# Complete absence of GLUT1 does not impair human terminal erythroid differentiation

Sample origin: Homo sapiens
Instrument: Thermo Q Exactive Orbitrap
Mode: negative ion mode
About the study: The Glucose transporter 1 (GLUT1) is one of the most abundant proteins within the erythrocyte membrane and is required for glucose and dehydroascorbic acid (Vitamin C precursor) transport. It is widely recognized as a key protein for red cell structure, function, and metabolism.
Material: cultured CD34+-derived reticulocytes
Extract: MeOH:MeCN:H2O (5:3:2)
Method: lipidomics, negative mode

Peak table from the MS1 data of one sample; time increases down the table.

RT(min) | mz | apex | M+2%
2.70 | 271.2273 | 7.6e4 | -
2.70 | 611.3950 | 6.7e4 | -
2.70 | 273.1347 | 6.6e4 | -
2.70 | 889.5643 | 6.3e4 | -
2.70 | 269.1506 | 5.7e4 | -
2.70 | 963.5828 | 5.2e4 | -
2.70 | 327.2542 | 5.1e4 | -
2.70 | 243.1598 | 4.9e4 | -
2.70 | 198.1128 | 4.2e4 | -
2.70 | 219.1750 | 4.0e4 | -
2.70 | 172.0969 | 3.9e4 | -
2.70 | 225.1487 | 3.9e4 | -
2.70 | 211.1445 | 3.9e4 | -
2.70 | 170.0812 | 3.9e4 | -
2.70 | 171.1129 | 3.5e4 | -
2.70 | 187.1332 | 3.1e4 | -
2.71 | 562.3517 | 1.5e5 | -
2.71 | 856.4977 | 1.4e5 | -
2.71 | 550.2815 | 1.4e5 | -
2.71 | 247.8922 | 9.4e4 | -
2.71 | 243.9528 | 5.9e4 | -
2.71 | 564.3666 | 5.5e4 | -
2.71 | 935.5502 | 4.1e4 | -
2.71 | 519.2961 | 2.9e4 | -
2.71 | 270.2158 | 2.7e4 | -
2.71 | 227.1073 | 2.5e4 | -
2.71 | 197.8513 | 2.0e4 | -
2.72 | 622.4088 | 1.3e5 | -
2.72 | 750.4928 | 9.4e4 | -
2.72 | 987.5844 | 8.7e4 | -
2.72 | 299.0262 | 5.2e4 | -
2.72 | 884.5289 | 4.3e4 | -
2.72 | 258.9003 | 4.2e4 | -
2.72 | 211.9460 | 3.3e4 | -
2.72 | 929.5800 | 1.3e5 | 29
2.72 | 886.5453 | 6.0e4 | -
2.72 | 709.4314 | 5.8e4 | -
2.72 | 620.3932 | 5.6e4 | -
2.72 | 415.3064 | 4.9e4 | -
2.72 | 173.8814 | 4.4e4 | -
